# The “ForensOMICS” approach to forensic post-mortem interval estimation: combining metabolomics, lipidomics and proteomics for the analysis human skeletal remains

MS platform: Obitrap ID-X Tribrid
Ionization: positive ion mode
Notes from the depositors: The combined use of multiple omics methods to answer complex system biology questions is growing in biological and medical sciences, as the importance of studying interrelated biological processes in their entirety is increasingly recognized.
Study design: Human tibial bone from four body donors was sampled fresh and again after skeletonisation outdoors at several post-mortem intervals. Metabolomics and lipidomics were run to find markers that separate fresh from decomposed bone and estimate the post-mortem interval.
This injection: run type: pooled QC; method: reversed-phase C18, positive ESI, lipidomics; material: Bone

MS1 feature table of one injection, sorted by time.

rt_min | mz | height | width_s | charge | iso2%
7.60 | 809.652 | 1.7e6 | 8 | - | -
7.60 | 549.062 | 3.7e5 | 11 | - | -
7.64 | 1100.336 | 1.0e6 | 5 | 1 | 101
7.64 | 738.587 | 5.3e5 | 7 | - | -
7.65 | 766.617 | 5.7e5 | 19 | - | -
7.65 | 748.580 | 5.3e5 | 6 | - | -
7.66 | 827.598 | 3.6e5 | 14 | - | -
7.67 | 582.508 | 1.5e6 | 7 | - | -
7.67 | 911.735 | 1.5e6 | 15 | - | -
7.67 | 822.643 | 1.5e6 | 17 | 1 | -
7.67 | 970.767 | 1.3e6 | 15 | 1 | -
7.67 | 916.721 | 1.2e6 | 28 | 1 | -
7.67 | 851.677 | 1.1e6 | 5 | - | -
7.67 | 942.739 | 1.0e6 | 14 | - | -
7.67 | 584.472 | 9.6e5 | 35 | - | -
7.67 | 915.688 | 9.0e5 | 16 | - | -
7.67 | 489.393 | 8.9e5 | 4 | 1 | -
7.67 | 712.507 | 8.3e5 | 9 | - | -
7.67 | 884.715 | 7.9e5 | 28 | 1 | 46
7.67 | 994.821 | 7.6e5 | 24 | 1 | -
7.67 | 822.681 | 5.9e5 | 9 | - | -
7.67 | 593.087 | 5.8e5 | 3 | - | -
7.67 | 700.569 | 5.0e5 | 4 | - | -
7.67 | 636.779 | 4.9e5 | 5 | - | -
7.67 | 928.758 | 4.8e5 | 14 | 1 | -
7.67 | 547.471 | 4.8e5 | 6 | - | -
7.67 | 673.493 | 4.7e5 | 13 | - | -
7.67 | 1019.769 | 4.7e5 | 14 | - | -
7.67 | 1015.816 | 4.6e5 | 7 | 1 | -
7.67 | 587.463 | 4.6e5 | 7 | - | -
7.67 | 815.076 | 4.3e5 | 6 | - | -
7.67 | 491.875 | 4.2e5 | 24 | - | -
7.67 | 795.652 | 4.0e5 | 20 | - | -
7.67 | 875.712 | 4.0e5 | 15 | - | -
7.67 | 629.466 | 3.9e5 | 7 | - | -
7.67 | 828.652 | 3.9e5 | 4 | - | -
7.67 | 612.760 | 3.9e5 | 6 | - | -
7.68 | 561.487 | 1.8e6 | 5 | 1 | -
7.68 | 578.513 | 1.1e6 | 6 | 1 | -
7.68 | 718.536 | 7.3e5 | 5 | - | -
7.68 | 658.540 | 5.0e5 | 8 | - | -
7.68 | 744.550 | 4.4e5 | 6 | - | -
7.68 | 583.468 | 3.9e5 | 5 | - | -
7.69 | 638.607 | 6.9e5 | 5 | 1 | -
7.69 | 579.581 | 6.1e5 | 5 | - | -
7.69 | 1042.844 | 5.8e5 | 10 | 1 | -
7.70 | 1014.811 | 6.4e5 | 11 | - | -
7.70 | 770.612 | 4.8e5 | 11 | - | -
7.70 | 1069.866 | 4.1e5 | 7 | - | -
7.70 | 726.623 | 4.1e5 | 8 | - | -
7.71 | 854.668 | 1.0e6 | 7 | - | -
7.71 | 745.621 | 5.8e5 | 7 | - | -
7.71 | 583.512 | 5.0e5 | 8 | - | -
7.71 | 538.470 | 4.4e5 | 5 | - | -
7.73 | 1098.011 | 1.9e6 | 5 | 1 | 26
7.74 | 583.576 | 1.7e6 | 6 | 1 | -
7.74 | 955.761 | 7.5e5 | 32 | - | -
7.74 | 502.498 | 7.0e5 | 5 | - | -
7.74 | 1068.861 | 5.6e5 | 16 | - | -
7.74 | 1122.091 | 5.4e5 | 3 | - | -
7.74 | 842.705 | 5.2e5 | 8 | - | -
7.74 | 1121.087 | 4.4e5 | 3 | - | -
7.74 | 1041.834 | 4.2e5 | 12 | - | -
7.74 | 465.394 | 3.8e5 | 3 | - | -
7.74 | 1009.741 | 3.7e5 | 19 | - | -
7.74 | 880.612 | 3.5e5 | 15 | - | -
7.75 | 754.616 | 1.4e6 | 9 | 1 | -
7.75 | 782.648 | 1.0e6 | 10 | - | -
7.75 | 668.618 | 7.8e5 | 5 | 1 | -
7.75 | 549.451 | 6.7e5 | 5 | 1 | -
7.75 | 573.487 | 6.1e5 | 5 | - | -
7.75 | 768.633 | 4.7e5 | 7 | - | -
7.75 | 873.677 | 4.7e5 | 10 | - | -
7.75 | 855.671 | 4.6e5 | 19 | 1 | -
7.75 | 781.667 | 4.5e5 | 3 | - | -
7.75 | 684.561 | 4.4e5 | 18 | - | -
7.75 | 1027.854 | 4.1e5 | 13 | - | -
7.75 | 710.591 | 4.0e5 | 19 | - | -
7.76 | 796.628 | 1.7e6 | 14 | 1 | -
7.76 | 896.750 | 1.3e6 | 11 | 1 | -
7.76 | 810.680 | 9.9e5 | 9 | 1 | -
7.76 | 622.471 | 4.4e5 | 6 | - | -
7.76 | 524.374 | 4.4e5 | 13 | - | -
7.76 | 740.603 | 4.0e5 | 11 | - | -
7.76 | 698.592 | 3.6e5 | 7 | - | -
7.76 | 491.875 | 3.6e5 | 9 | - | -
7.76 | 887.607 | 3.6e5 | 7 | - | -
7.77 | 998.820 | 4.6e5 | 14 | 1 | -
7.77 | 731.541 | 3.6e5 | 3 | - | -
7.78 | 764.602 | 4.2e5 | 6 | - | -
7.79 | 977.818 | 7.6e5 | 16 | - | -
7.79 | 869.724 | 7.2e5 | 11 | 1 | -
7.79 | 829.677 | 6.2e5 | 8 | - | -
7.79 | 752.638 | 5.1e5 | 8 | - | -
7.79 | 748.579 | 4.6e5 | 7 | 1 | -
7.79 | 753.640 | 4.2e5 | 6 | - | -
7.79 | 820.665 | 4.0e5 | 28 | - | -
7.79 | 813.662 | 3.5e5 | 11 | - | -
7.80 | 718.573 | 1.3e6 | 6 | 1 | -
7.80 | 808.627 | 9.8e5 | 7 | - | -
7.80 | 724.608 | 6.5e5 | 9 | - | -
7.80 | 1052.866 | 5.3e5 | 15 | - | -
7.80 | 613.479 | 4.4e5 | 5 | - | -
7.80 | 636.779 | 4.0e5 | 18 | - | -
7.80 | 874.677 | 3.7e5 | 7 | - | -
7.81 | 762.623 | 3.9e5 | 7 | - | -
7.82 | 558.416 | 3.5e5 | 11 | - | -
7.83 | 834.644 | 8.3e5 | 8 | 1 | -
7.83 | 539.049 | 4.0e5 | 23 | - | -
7.83 | 586.516 | 4.0e5 | 5 | - | -
7.83 | 844.585 | 3.8e5 | 9 | - | -
7.83 | 1004.776 | 3.7e5 | 11 | - | -
7.84 | 780.633 | 1.9e6 | 6 | 1 | -
7.84 | 546.524 | 1.5e6 | 5 | 1 | -
7.84 | 808.666 | 1.3e6 | 7 | 1 | -
7.84 | 572.432 | 7.5e5 | 3 | - | -
7.84 | 624.455 | 6.8e5 | 9 | - | -
7.84 | 920.326 | 6.7e5 | 3 | 1 | -
7.84 | 812.658 | 6.7e5 | 10 | - | -
7.84 | 902.742 | 5.2e5 | 30 | - | -
7.84 | 839.677 | 5.0e5 | 7 | - | -
7.84 | 803.662 | 5.0e5 | 6 | - | -
7.84 | 518.456 | 4.6e5 | 2 | - | -
7.84 | 432.280 | 3.8e5 | 25 | - | -
7.84 | 812.615 | 3.8e5 | 8 | - | -
7.84 | 664.623 | 3.8e5 | 3 | - | -
7.84 | 928.726 | 3.6e5 | 3 | - | -
7.85 | 941.704 | 1.9e6 | 14 | 1 | -
7.85 | 826.674 | 1.7e6 | 3 | 1 | -
7.85 | 976.813 | 1.4e6 | 15 | - | -
7.85 | 744.587 | 1.1e6 | 5 | 1 | -
7.85 | 836.696 | 1.1e6 | 5 | 1 | -
7.85 | 734.520 | 8.8e5 | 18 | - | -
7.85 | 906.773 | 7.5e5 | 5 | 1 | -
7.85 | 901.623 | 7.5e5 | 3 | 2 | -
7.85 | 561.487 | 7.4e5 | 7 | - | -
7.85 | 774.599 | 7.1e5 | 5 | - | -
7.85 | 899.693 | 6.5e5 | 14 | 1 | -
7.85 | 806.649 | 6.4e5 | 4 | - | -
7.85 | 513.888 | 6.2e5 | 3 | - | -
7.85 | 1025.839 | 5.4e5 | 10 | 1 | -
7.85 | 738.623 | 5.1e5 | 4 | - | -
7.85 | 519.042 | 5.0e5 | 10 | - | -
7.85 | 638.972 | 4.8e5 | 12 | - | -
7.85 | 421.352 | 4.5e5 | 57 | - | -
7.85 | 583.075 | 4.4e5 | 16 | 3 | -
7.85 | 825.697 | 4.3e5 | 11 | - | -
7.85 | 1053.870 | 4.3e5 | 13 | - | -
7.85 | 888.690 | 4.3e5 | 9 | - | -
7.85 | 383.331 | 4.2e5 | 6 | - | -
7.85 | 879.745 | 4.1e5 | 6 | 1 | -
7.85 | 717.520 | 3.9e5 | 4 | - | -
7.85 | 554.059 | 3.8e5 | 6 | - | -
7.85 | 957.682 | 3.8e5 | 2 | - | -
7.85 | 986.762 | 3.7e5 | 6 | - | -
7.85 | 448.337 | 3.6e5 | 7 | - | -
7.85 | 408.332 | 3.6e5 | 50 | - | -
7.85 | 841.692 | 3.5e5 | 9 | - | -
7.86 | 925.708 | 1.1e6 | 16 | - | -
7.86 | 905.760 | 3.5e5 | 7 | - | -
7.87 | 745.621 | 1.8e6 | 6 | 1 | -
7.87 | 708.571 | 5.7e5 | 5 | - | -
7.88 | 750.520 | 6.7e5 | 8 | 1 | -
7.88 | 779.583 | 3.6e5 | 8 | - | -
7.90 | 721.506 | 7.8e5 | 9 | - | -
7.90 | 633.405 | 4.3e5 | 5 | - | -
7.90 | 777.575 | 4.1e5 | 9 | - | -
7.90 | 932.714 | 3.8e5 | 10 | - | -
7.91 | 707.493 | 1.8e6 | 7 | - | -
7.91 | 607.389 | 1.3e6 | 4 | - | -
7.91 | 797.652 | 9.9e5 | 7 | - | -
7.91 | 658.664 | 7.1e5 | 6 | - | -
7.91 | 668.293 | 6.7e5 | 6 | - | -
7.91 | 738.549 | 6.0e5 | 8 | - | -
7.91 | 675.506 | 5.4e5 | 6 | - | -
7.91 | 599.502 | 3.7e5 | 5 | - | -
7.91 | 620.436 | 3.6e5 | 21 | - | -
7.92 | 706.494 | 1.6e6 | 6 | - | -
7.92 | 747.404 | 6.5e5 | 4 | 1 | -
7.92 | 533.442 | 6.3e5 | 4 | - | -
7.93 | 515.412 | 1.2e6 | 5 | 1 | -
7.93 | 617.513 | 4.8e5 | 8 | - | -
7.94 | 1194.883 | 6.1e5 | 5 | 1 | 46
7.94 | 636.445 | 4.4e5 | 22 | - | -
7.94 | 848.502 | 3.9e5 | 5 | - | -
7.95 | 532.439 | 1.6e6 | 5 | - | -
7.95 | 636.546 | 7.0e5 | 7 | - | -
7.95 | 701.408 | 4.5e5 | 7 | - | -
7.96 | 848.659 | 6.0e5 | 8 | - | -
7.96 | 629.501 | 4.0e5 | 6 | - | -
7.97 | 836.086 | 1.5e6 | 6 | - | -
7.97 | 731.490 | 1.4e6 | 8 | 1 | -
7.97 | 778.618 | 1.4e6 | 10 | 1 | -
7.97 | 868.720 | 1.4e6 | 6 | - | -
7.97 | 860.663 | 1.1e6 | 11 | - | -
7.97 | 751.552 | 1.0e6 | 8 | 1 | -
7.97 | 822.071 | 8.5e5 | 7 | - | -
7.97 | 881.686 | 5.6e5 | 14 | - | -
7.97 | 800.560 | 4.0e5 | 3 | - | -
7.97 | 759.521 | 4.0e5 | 8 | - | -
